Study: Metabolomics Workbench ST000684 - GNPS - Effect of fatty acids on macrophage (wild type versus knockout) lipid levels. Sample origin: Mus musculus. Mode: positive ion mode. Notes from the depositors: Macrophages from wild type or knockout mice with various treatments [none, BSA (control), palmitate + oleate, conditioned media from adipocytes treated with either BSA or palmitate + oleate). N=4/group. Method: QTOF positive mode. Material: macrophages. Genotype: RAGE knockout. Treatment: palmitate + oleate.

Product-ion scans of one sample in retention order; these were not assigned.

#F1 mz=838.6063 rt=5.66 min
- '838.5978': 45
- '780.5543': 100
- '697.5106': 6
- '695.5123': 1
- '653.5435': 13
- '652.5400': 2
- '651.5289': 2
- '339.2919': 2
- '184.0725': 13

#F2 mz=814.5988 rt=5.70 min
- '814.5948': 100
- '756.5555': 75
- '756.5081': 2
- '673.5329': 1
- '673.4905': 4
- '629.5646': 2
- '629.5350': 7
- '628.5181': 2
- '627.5211': 1
- '625.5225': 9
- '615.5627': 2
- '528.3295': 1
- '476.2161': 2
- '458.2223': 3
- '458.1997': 1
- '457.2136': 2
- '339.3006': 1
- '184.0736': 22

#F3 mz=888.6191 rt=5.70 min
- '888.6086': 18
- '871.5646': 30
- '830.6469': 1
- '830.5761': 76
- '628.5495': 5
- '628.5257': 3
- '611.5370': 100
- '585.3383': 2
- '339.2928': 1
- '307.2998': 2
- '184.0722': 7

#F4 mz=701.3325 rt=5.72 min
- '642.5247': 20
- '184.0718': 100

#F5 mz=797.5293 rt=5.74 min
- '797.5331': 100
- '780.5754': 1
- '780.5455': 1
- '459.2472': 28
- '361.2681': 1
- '341.3003': 1
- '340.2974': 2
- '339.2900': 7
- '185.0761': 3
- '184.0732': 10
- '120.9664': 1

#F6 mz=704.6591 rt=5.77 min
- '702.3314': 8
- '686.5692': 21
- '627.4930': 2
- '503.5026': 2
- '185.0752': 45
- '184.9622': 5
- '184.8557': 1
- '184.0729': 100
- '166.0625': 2
- '125.0000': 10
- '104.1075': 1
- '86.0976': 4

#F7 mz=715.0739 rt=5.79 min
- '707.5433': 3
- '706.5364': 11
- '705.5846': 13
- '704.5795': 100
- '703.5773': 97
- '685.5278': 2
- '668.4871': 4
- '667.4852': 34
- '666.4825': 38
- '574.4925': 18
- '573.4929': 3
- '544.4870': 1
- '543.4948': 18
- '542.4900': 26
- '520.5065': 3
- '502.4987': 2
- '185.0766': 6
- '184.0730': 68

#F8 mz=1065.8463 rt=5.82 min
- '1065.8513': 31
- '726.5630': 10
- '726.5366': 2
- '725.5589': 64
- '707.5604': 1
- '706.5343': 4
- '704.5781': 21
- '703.5775': 100
- '667.4922': 3
- '666.4814': 10
- '542.4972': 3
- '184.0724': 14

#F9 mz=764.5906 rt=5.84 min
- '706.5391': 35
- '623.5051': 5
- '579.5258': 100
- '578.5236': 23
- '577.5199': 17
- '184.0733': 6

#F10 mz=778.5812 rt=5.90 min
- '778.5781': 100
- '720.5988': 1
- '719.4548': 1
- '595.4657': 1
- '593.5733': 64
- '592.5649': 1
- '579.5288': 1
- '577.5123': 1
- '184.0734': 11

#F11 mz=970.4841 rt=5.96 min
- '970.4808': 75
- '910.5654': 2
- '910.5027': 1
- '869.3736': 100
- '791.3254': 2
- '754.5453': 2
- '751.3241': 1
- '751.2924': 3
- '732.5427': 3
- '673.2474': 2
- '673.2200': 1
- '577.5016': 1
- '395.2460': 1
- '102.1282': 3
- '101.1076': 4

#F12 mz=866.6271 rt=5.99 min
- '866.6284': 100
- '808.5766': 84
- '807.5746': 10
- '185.0766': 2
- '184.0733': 17

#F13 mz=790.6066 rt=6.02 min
- '732.5546': 100
- '649.5214': 8
- '605.5424': 22
- '604.5386': 5
- '603.5343': 3
- '369.3526': 1
- '184.0735': 15

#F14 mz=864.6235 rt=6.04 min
- '864.6250': 19
- '807.5720': 1
- '806.5709': 100
- '679.5630': 1
- '540.5389': 2
- '184.0735': 10

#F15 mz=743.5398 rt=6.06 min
- '733.5587': 12
- '732.5528': 51
- '695.4600': 9
- '684.5596': 4
- '602.5082': 3
- '571.4672': 6
- '549.4960': 3
- '185.0759': 12
- '184.0729': 100

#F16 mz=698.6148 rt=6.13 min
- '698.6142': 100
- '681.4742': 5
- '680.5352': 1
- '557.4796': 2
- '536.5596': 4
- '520.5629': 4
- '518.5471': 7
- '506.5579': 2
- '388.2601': 1
- '362.2401': 2
- '337.2814': 4
- '311.2582': 2
- '298.3321': 1
- '280.3228': 15
- '279.3133': 1
- '268.3180': 1
- '264.2684': 16
- '252.2675': 2

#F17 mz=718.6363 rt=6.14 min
- '716.3015': 2
- '700.5925': 11
- '549.4893': 1
- '185.0759': 25
- '184.0729': 100
- '124.9993': 3
- '86.0978': 2

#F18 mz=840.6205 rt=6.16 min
- '783.5739': 1
- '782.5704': 100
- '699.5342': 2
- '655.5582': 53
- '654.5527': 10
- '653.5509': 6
- '184.0731': 12

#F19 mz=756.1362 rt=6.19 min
- '754.5538': 4
- '615.5577': 32
- '186.0764': 9
- '185.0760': 25
- '184.0732': 100

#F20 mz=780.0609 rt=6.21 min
- '763.5491': 2
- '758.5726': 1
- '721.4813': 10
- '639.5593': 100
- '638.5519': 3
- '597.4842': 8
- '591.5363': 19
- '575.5049': 2
- '184.0732': 4

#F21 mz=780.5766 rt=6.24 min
- '780.5809': 100
- '763.5518': 1
- '759.5731': 1
- '758.5682': 1
- '721.4794': 4
- '639.5589': 41
- '597.4874': 3
- '591.5356': 12
- '575.5042': 1
- '184.0736': 11

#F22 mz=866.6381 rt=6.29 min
- '866.6313': 43
- '809.5916': 1
- '808.5854': 100
- '681.5722': 2
- '184.0728': 12

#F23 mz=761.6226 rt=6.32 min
- '761.6138': 100
- '621.4883': 1
- '620.5209': 1
- '599.5059': 1
- '577.5203': 9
- '576.5070': 2
- '386.2793': 2
- '385.2737': 1
- '377.2621': 1
- '376.2632': 1
- '186.0767': 1
- '185.0761': 2
- '184.0735': 20

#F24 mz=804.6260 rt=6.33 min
- '746.5696': 100
- '717.5334': 3
- '663.5366': 2
- '649.5205': 6
- '619.5585': 3
- '605.5464': 2
- '576.5052': 3
- '184.0729': 16

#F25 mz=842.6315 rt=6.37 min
- '842.6293': 100
- '785.5899': 1
- '784.5876': 58
- '657.5723': 1
- '184.0732': 18

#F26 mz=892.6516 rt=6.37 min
- '892.6479': 77
- '835.6210': 2
- '834.6039': 100
- '792.5898': 2
- '184.0730': 14

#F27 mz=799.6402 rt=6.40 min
- '799.6304': 100
- '782.6350': 1
- '659.5563': 10
- '658.5414': 3
- '614.5571': 9
- '613.5589': 1
- '575.5251': 1
- '575.5010': 2
- '471.2974': 1
- '415.2850': 1
- '414.2786': 1
- '392.2910': 1
- '386.2733': 1
- '287.2379': 1
- '269.2245': 1
- '227.1709': 1
- '185.0717': 1
- '184.0739': 15

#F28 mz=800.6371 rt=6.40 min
- '742.5646': 2
- '660.5660': 2
- '659.5617': 100
- '615.5703': 2
- '453.3055': 1
- '287.2354': 11
- '269.2281': 6
- '203.1790': 4
- '184.0728': 26

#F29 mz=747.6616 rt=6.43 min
- '736.5709': 2
- '735.5644': 2
- '729.6577': 2
- '607.5108': 8
- '604.5488': 2
- '602.5283': 2
- '385.2728': 25
- '364.2638': 11
- '361.2676': 2
- '186.0759': 3
- '185.0755': 5
- '184.0730': 100
- '124.9995': 2

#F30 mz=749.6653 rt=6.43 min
- '747.2252': 3
- '608.5121': 9
- '509.2888': 1
- '386.2784': 18
- '385.2746': 13
- '365.2660': 6
- '364.2615': 8
- '185.0763': 2
- '184.0730': 100
- '125.0000': 3

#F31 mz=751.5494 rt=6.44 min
- '749.2312': 3
- '579.5367': 28
- '185.0765': 39
- '184.0732': 100
- '124.9999': 3

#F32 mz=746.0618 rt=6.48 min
- '746.0604': 6
- '744.2100': 2
- '736.5744': 6
- '735.5737': 39
- '734.5701': 39
- '698.4868': 5
- '697.4821': 7
- '605.5362': 5
- '604.5251': 2
- '603.5323': 3
- '584.5658': 4
- '574.4927': 3
- '573.4849': 4
- '566.5468': 2
- '186.0783': 5
- '185.0762': 19
- '184.0736': 100
- '125.0002': 3

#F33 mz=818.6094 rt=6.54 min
- '818.6124': 72
- '761.5853': 1
- '760.5847': 100
- '677.5555': 1
- '184.0729': 21

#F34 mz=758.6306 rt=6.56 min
- '756.5396': 8
- '734.5576': 10
- '618.5675': 3
- '617.5703': 100
- '185.0778': 7
- '184.0732': 84

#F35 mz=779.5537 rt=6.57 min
- '779.5575': 100
- '776.6476': 10
- '775.6218': 2
- '762.5916': 3
- '761.5864': 5
- '760.5862': 10
- '651.4412': 5
- '638.5237': 14
- '638.4257': 4
- '594.5879': 2
- '577.5195': 9
- '505.3558': 2
- '504.3447': 21
- '478.3305': 17
- '187.0798': 3
- '186.0780': 16
- '185.0767': 15
- '184.0730': 31

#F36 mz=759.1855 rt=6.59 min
- '735.5815': 3
- '724.5298': 3
- '618.6078': 2
- '618.5699': 57
- '617.5847': 15
- '496.3237': 7
- '186.0744': 4
- '185.0760': 20
- '184.0723': 100
- '125.0015': 2

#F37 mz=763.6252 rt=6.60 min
- '761.1564': 6
- '578.5228': 5
- '187.0798': 6
- '186.0773': 42
- '185.0757': 54
- '184.0728': 100
- '124.9993': 3

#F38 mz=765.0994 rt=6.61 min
- '763.1448': 1
- '762.5712': 1
- '624.5613': 1
- '624.5361': 1
- '624.5048': 2
- '580.5411': 100
- '579.5331': 26
- '253.2506': 1
- '188.0815': 2
- '187.0798': 7
- '186.0772': 21
- '185.0767': 20
- '184.0726': 40
- '125.0000': 1

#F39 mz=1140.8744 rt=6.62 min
- '798.6456': 1
- '762.5836': 7
- '761.5933': 52
- '760.5861': 100
- '184.0728': 6

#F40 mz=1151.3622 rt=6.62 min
- '1151.3700': 25
- '808.5895': 1
- '784.5792': 2
- '783.5745': 26
- '782.5692': 100
- '774.6130': 2
- '762.5674': 1
- '761.5885': 25
- '760.5884': 85
- '725.5493': 2
- '724.5577': 1
- '723.5233': 2
- '723.4990': 3
- '723.4678': 3
- '599.5106': 3
- '184.0727': 8

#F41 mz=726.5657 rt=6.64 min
- '708.5234': 12
- '585.5159': 72
- '584.5110': 10
- '583.5071': 6
- '486.2882': 9
- '485.2852': 9
- '366.2670': 35
- '365.2648': 63
- '364.2615': 45
- '363.2809': 73
- '362.2779': 100
- '361.2736': 57
- '280.2707': 5
- '279.2669': 4
- '267.2873': 5
- '266.2838': 5
- '204.1815': 4
- '203.1791': 5

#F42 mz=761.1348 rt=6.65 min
- '759.1606': 10
- '578.5231': 2
- '497.3431': 2
- '496.3374': 2
- '185.0748': 35
- '184.0723': 100
- '124.9996': 7
- '86.0974': 3

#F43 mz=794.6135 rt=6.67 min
- '794.6125': 100
- '786.6015': 20
- '653.5432': 2
- '184.0732': 22

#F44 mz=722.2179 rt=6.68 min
- '679.4544': 8
- '679.4249': 2
- '607.5733': 5
- '581.5319': 100
- '580.5364': 24
- '579.5421': 12
- '579.5139': 21
- '578.5280': 3
- '578.5187': 10
- '578.4940': 2
- '364.2691': 1
- '359.2644': 15
- '205.0829': 4
- '186.0821': 2
- '185.0793': 3
- '184.0627': 1
- '120.9676': 3

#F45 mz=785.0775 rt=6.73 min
- '644.5878': 100
- '643.5902': 37
- '642.5978': 1
- '600.5151': 3
- '600.4904': 1
- '185.0756': 2
- '184.0732': 14

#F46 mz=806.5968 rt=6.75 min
- '806.6006': 100
- '786.5986': 2
- '786.5742': 1
- '748.5851': 12
- '719.6113': 1
- '719.5440': 19
- '718.5514': 3
- '718.5178': 1
- '665.5522': 18
- '651.5352': 1
- '637.5918': 1
- '621.6044': 4
- '607.5807': 1
- '607.5523': 1
- '606.5521': 1
- '578.5242': 26
- '577.5214': 7
- '184.0733': 12

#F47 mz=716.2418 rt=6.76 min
- '681.4814': 7
- '601.5124': 15
- '577.5310': 7
- '575.5020': 100
- '575.4581': 3
- '554.5396': 1
- '536.5456': 7
- '442.3214': 3
- '388.2670': 5
- '380.3092': 13
- '356.9707': 4
- '337.2769': 13
- '329.3326': 1
- '329.3172': 1
- '264.2676': 3
- '184.0733': 13

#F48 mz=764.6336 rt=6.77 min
- '623.5242': 7
- '580.5385': 4
- '579.5350': 100
- '578.5196': 2
- '577.5161': 2
- '387.2819': 5
- '386.2767': 7
- '385.2735': 4
- '380.2818': 2
- '379.2789': 4
- '378.2748': 3
- '340.2848': 2
- '327.2910': 1
- '185.0757': 1
- '184.0724': 18

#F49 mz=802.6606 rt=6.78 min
- '802.6525': 100
- '744.5896': 3
- '742.5681': 1
- '742.5370': 1
- '719.5808': 2
- '701.5334': 2
- '661.5844': 2
- '661.5508': 2
- '617.5513': 2
- '603.5378': 4
- '579.5228': 1
- '578.5228': 47
- '577.5210': 10
- '415.3290': 1
- '387.2731': 1
- '386.2809': 2
- '225.1011': 2
- '184.0731': 15

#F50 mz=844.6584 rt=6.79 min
- '787.6138': 3
- '786.6014': 100
- '703.5686': 2
- '184.0728': 12

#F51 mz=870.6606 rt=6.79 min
- '870.6620': 100
- '812.6193': 32
- '787.6101': 4
- '184.0733': 14

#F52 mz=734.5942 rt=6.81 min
- '593.5746': 100
- '184.0737': 24

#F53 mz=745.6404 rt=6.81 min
- '743.1801': 1
- '606.1547': 1
- '605.5524': 9
- '604.5383': 100
- '603.5363': 26
- '602.6158': 2
- '340.2931': 2
- '339.2904': 2
- '309.2990': 2
- '308.2954': 2
- '266.2566': 3
- '265.2536': 3
- '184.0733': 3

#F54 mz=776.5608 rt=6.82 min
- '776.5684': 100
- '774.0937': 1
- '758.5508': 3
- '718.5743': 5
- '635.5423': 23
- '591.5546': 2
- '510.3005': 2
- '490.3318': 1
- '484.2819': 3
- '416.2943': 23
- '413.3033': 2
- '390.2789': 14
- '387.2910': 29
- '361.2755': 28
- '269.2266': 1
- '203.1800': 1
- '185.0761': 2
- '184.0737': 11

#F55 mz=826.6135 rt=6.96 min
- '826.6110': 100
- '808.6932': 1
- '768.5567': 19
- '766.5096': 1
- '739.5532': 1
- '685.5828': 1
- '685.5496': 1
- '641.5784': 10
- '629.5490': 1
- '627.5353': 27
- '603.5351': 2
- '553.5106': 1
- '552.5146': 1
- '361.2676': 1
- '341.3087': 1
- '264.0484': 1
- '262.0529': 1
- '184.0722': 3

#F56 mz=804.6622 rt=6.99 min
- '804.6577': 17
- '747.6135': 2
- '746.6075': 100
- '663.5786': 1
- '619.5680': 2
- '605.5518': 2
- '184.0732': 12

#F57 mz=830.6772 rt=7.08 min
- '830.6733': 27
- '773.6219': 1
- '772.6252': 100
- '534.5288': 2
- '184.0734': 12

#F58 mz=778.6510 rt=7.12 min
- '776.0882': 2
- '760.5621': 8
- '637.5562': 59
- '538.3317': 3
- '512.3145': 8
- '464.3150': 2
- '415.3218': 43
- '394.2988': 6
- '393.2959': 11
- '392.2929': 8
- '390.2787': 49
- '389.3059': 100
- '387.2827': 17
- '386.2789': 22
- '385.2746': 13
- '364.2626': 17
- '292.3011': 3
- '184.0728': 2

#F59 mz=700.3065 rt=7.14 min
- '682.5907': 21
- '682.5660': 100
- '682.5206': 21
- '601.5487': 30
- '596.5001': 39
- '559.5195': 29
- '537.4868': 56
- '520.5229': 46
- '520.5004': 9
- '517.5292': 37
- '427.3498': 75
- '337.2719': 18
- '264.2643': 52
- '184.0762': 33

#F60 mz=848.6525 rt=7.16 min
- '848.6586': 100
- '790.6224': 92
- '789.6199': 10
- '185.0790': 2
- '184.0729': 19

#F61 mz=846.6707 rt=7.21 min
- '846.6700': 26
- '789.6218': 1
- '788.6187': 100
- '184.0733': 10

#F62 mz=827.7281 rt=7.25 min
- '827.7231': 100
- '809.7299': 1
- '809.6942': 1
- '767.5111': 2
- '665.6318': 7
- '664.6227': 1
- '647.6188': 3
- '646.6185': 1
- '628.5354': 1
- '185.0768': 1
- '184.0728': 21

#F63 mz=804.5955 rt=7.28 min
- '804.6034': 100
- '786.5827': 1
- '746.5769': 20
- '663.5719': 7
- '619.5657': 2
- '605.5498': 19
- '538.3298': 1
- '510.2985': 1
- '441.3345': 1
- '418.3102': 4
- '416.2940': 2
- '415.3208': 9
- '414.2653': 1
- '413.2660': 1
- '390.2777': 4
- '389.3020': 2
- '387.2890': 9
- '184.0720': 4

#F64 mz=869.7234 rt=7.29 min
- '812.6745': 2
- '811.6712': 100
- '811.5914': 2
- '809.5191': 1
- '687.5888': 2
- '684.5995': 16
- '683.5988': 2
- '655.5729': 2
- '184.0730': 15

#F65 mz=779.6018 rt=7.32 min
- '761.5712': 7
- '638.5589': 62
- '511.3022': 8
- '510.3005': 3
- '419.3134': 5
- '418.3091': 6
- '393.2968': 39
- '392.2919': 49
- '388.2938': 100
- '387.2888': 82
- '362.2811': 7
- '361.2749': 8
- '307.3007': 4
- '294.3177': 3

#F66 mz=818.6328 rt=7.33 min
- '775.5242': 24
- '760.5876': 100
- '695.5546': 2
- '677.5432': 53
- '655.5649': 9
- '633.5827': 25
- '184.0727': 18
- '164.0065': 4

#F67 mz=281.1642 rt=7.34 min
- '239.1647': 2
- '207.0916': 15
- '206.0890': 7
- '205.0821': 4
- '151.0282': 100
- '150.0266': 87
- '149.0226': 53
- '123.0341': 4
- '122.0323': 4
- '121.0294': 3
- '94.0367': 1
- '84.0797': 1

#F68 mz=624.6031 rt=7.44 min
- '624.6070': 100
- '622.6108': 1
- '607.5965': 2
- '607.5637': 2
- '606.5741': 2
- '606.5220': 1
- '589.5471': 3
- '575.5466': 1
- '575.5162': 1
- '557.5298': 2
- '548.5302': 1
- '525.5562': 2
- '525.5329': 2
- '524.5500': 1
- '264.2858': 1
- '264.2615': 2
- '101.1080': 3
- '59.0626': 14

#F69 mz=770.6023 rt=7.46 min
- '770.6009': 100
- '752.6144': 1
- '735.6006': 1
- '711.5200': 22
- '655.5425': 1
- '629.5450': 11
- '628.5269': 1
- '627.5348': 1
- '587.5260': 1
- '565.5526': 4
- '184.0719': 1

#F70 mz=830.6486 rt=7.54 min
- '825.6949': 4
- '812.7244': 7
- '772.6160': 23
- '770.5339': 3
- '472.3619': 3
- '185.0769': 21
- '184.0725': 100

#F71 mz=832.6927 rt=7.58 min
- '814.6803': 6
- '813.6642': 3
- '803.6168': 12
- '803.1209': 10
- '792.5604': 6
- '788.6917': 3
- '774.6353': 100
- '731.5966': 4
- '691.6006': 4
- '631.6224': 7
- '630.6243': 11
- '630.5989': 6
- '613.6176': 6
- '612.6024': 17
- '417.3242': 3
- '390.3620': 3
- '185.0708': 5
- '184.0721': 19

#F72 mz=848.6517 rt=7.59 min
- '848.6445': 100
- '830.6938': 2
- '790.6519': 24
- '789.6939': 1
- '789.6698': 1
- '789.6414': 1
- '789.5749': 1
- '708.6149': 1
- '707.5915': 15
- '421.3740': 1
- '185.0796': 1
- '184.0730': 8

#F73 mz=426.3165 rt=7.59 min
- '426.3215': 100
- '417.8127': 7
- '417.3414': 1
- '417.3160': 16
- '404.3219': 2
- '294.1950': 2
- '285.1891': 3
- '265.2710': 1
- '264.2677': 14
- '235.1325': 1
- '222.0184': 6
- '184.0732': 2
- '162.9455': 18
- '136.9341': 2
- '118.9191': 3
- '104.1075': 1
- '86.0964': 1
- '69.0720': 1

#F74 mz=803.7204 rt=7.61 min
- '803.7233': 100
- '793.6827': 2
- '787.6794': 1
- '787.6483': 1
- '785.7190': 1
- '760.5344': 2
- '663.5676': 1
- '641.6274': 8
- '640.6234': 1
- '623.6157': 4
- '622.6113': 1
- '420.3203': 2
- '385.2738': 2
- '185.0748': 1
- '184.0724': 23
- '125.0000': 1
